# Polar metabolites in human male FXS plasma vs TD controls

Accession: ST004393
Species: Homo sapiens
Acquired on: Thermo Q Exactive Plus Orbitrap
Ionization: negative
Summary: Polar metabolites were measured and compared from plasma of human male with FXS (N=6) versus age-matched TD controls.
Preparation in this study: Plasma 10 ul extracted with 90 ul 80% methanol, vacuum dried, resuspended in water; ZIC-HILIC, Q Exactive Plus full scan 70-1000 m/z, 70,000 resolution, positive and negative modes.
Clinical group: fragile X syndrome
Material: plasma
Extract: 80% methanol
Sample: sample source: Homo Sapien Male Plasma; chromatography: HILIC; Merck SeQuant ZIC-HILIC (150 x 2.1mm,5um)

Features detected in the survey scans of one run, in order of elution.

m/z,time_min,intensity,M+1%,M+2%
205.072,7.80,2.8e5,-,-
215.024,7.80,2.1e5,-,-
239.140,7.80,1.9e5,10,-
240.979,7.80,1.3e5,-,-
295.102,7.80,1.1e5,-,-
217.083,7.80,1.0e5,-,-
164.071,7.80,8.8e4,-,-
133.051,7.83,5.7e5,-,-
143.070,7.83,1.3e5,-,-
74.992,7.83,1.2e5,-,-
146.024,7.83,1.0e5,-,-
302.128,7.83,7.8e4,-,-
412.103,7.83,7.3e4,-,-
117.055,7.83,7.3e4,-,-
331.114,7.85,5.3e5,13,-
141.018,7.85,3.5e5,-,-
122.063,7.85,3.1e5,-,-
294.992,7.85,3.1e5,-,-
296.988,7.85,1.9e5,-,-
316.115,7.85,1.7e5,-,-
292.017,7.85,1.7e5,-,-
376.082,7.85,1.2e5,-,-
100.984,7.85,7.4e4,-,-
249.089,7.85,6.6e4,-,-
334.126,7.86,7.2e5,13,-
406.005,7.86,1.4e5,16,-
110.071,7.88,5.8e5,-,-
193.035,7.88,1.1e5,-,-
208.072,7.88,9.6e4,-,-
300.040,7.88,8.4e4,-,-
328.028,7.88,2.2e5,-,-
93.045,7.90,8.5e5,-,-
81.044,7.90,8.0e5,-,-
137.035,7.90,7.8e5,-,-
107.024,7.90,7.4e5,-,-
175.061,7.90,6.2e5,-,-
82.040,7.90,5.8e5,-,-
149.045,7.90,5.4e5,-,-
95.024,7.90,5.4e5,-,-
99.019,7.90,4.8e5,-,-
146.035,7.90,4.6e5,-,-
146.071,7.90,4.5e5,-,-
196.072,7.90,4.4e5,-,-
173.046,7.90,4.3e5,-,-
155.058,7.90,4.3e5,-,-
190.073,7.90,3.8e5,-,-
139.984,7.90,3.7e5,-,-
135.029,7.90,3.7e5,-,-
119.024,7.90,3.5e5,-,-
116.024,7.90,3.5e5,-,-
134.071,7.90,3.3e5,-,-
138.066,7.90,3.2e5,-,-
97.039,7.90,3.2e5,-,-
120.019,7.90,3.2e5,-,-
210.078,7.90,3.0e5,-,-
96.008,7.90,2.8e5,-,-
152.045,7.90,2.8e5,-,-
108.055,7.90,2.7e5,-,-
188.057,7.90,2.7e5,-,-
139.050,7.90,2.4e5,-,-
174.066,7.90,2.3e5,-,-
164.082,7.90,2.3e5,-,-
228.089,7.90,2.3e5,-,-
132.019,7.90,2.2e5,-,-
153.030,7.90,2.2e5,-,-
139.006,7.90,2.2e5,-,-
147.029,7.90,2.0e5,-,-
162.077,7.90,2.0e5,-,-
178.061,7.90,1.9e5,-,-
111.055,7.90,1.9e5,-,-
148.062,7.90,1.7e5,-,-
146.045,7.90,1.6e5,-,-
213.078,7.90,1.6e5,-,-
103.002,7.90,1.3e5,-,-
226.073,7.90,1.3e5,-,-
223.074,7.90,1.3e5,-,-
190.062,7.90,1.2e5,-,-
199.062,7.90,1.2e5,-,-
140.034,7.90,1.2e5,-,-
155.045,7.90,1.1e5,-,-
256.095,7.90,1.1e5,-,-
244.084,7.90,1.0e5,-,-
232.084,7.90,1.0e5,-,-
257.116,7.90,8.9e4,-,-
252.100,7.90,8.4e4,-,-
258.062,7.90,8.4e4,-,-
220.083,7.90,8.3e4,-,-
282.111,7.90,8.0e4,-,-
394.093,7.90,7.6e4,-,-
300.120,7.90,7.5e4,-,-
221.104,7.90,7.5e4,-,-
138.055,7.90,7.5e4,-,-
231.088,7.90,7.5e4,-,-
180.066,7.90,7.1e4,-,-
239.069,7.90,6.6e4,-,-
255.100,7.90,1.1e5,-,-
353.090,7.90,8.2e4,-,-
94.029,7.92,2.6e5,-,-
112.039,7.92,2.1e5,-,-
254.016,7.92,1.8e5,-,-
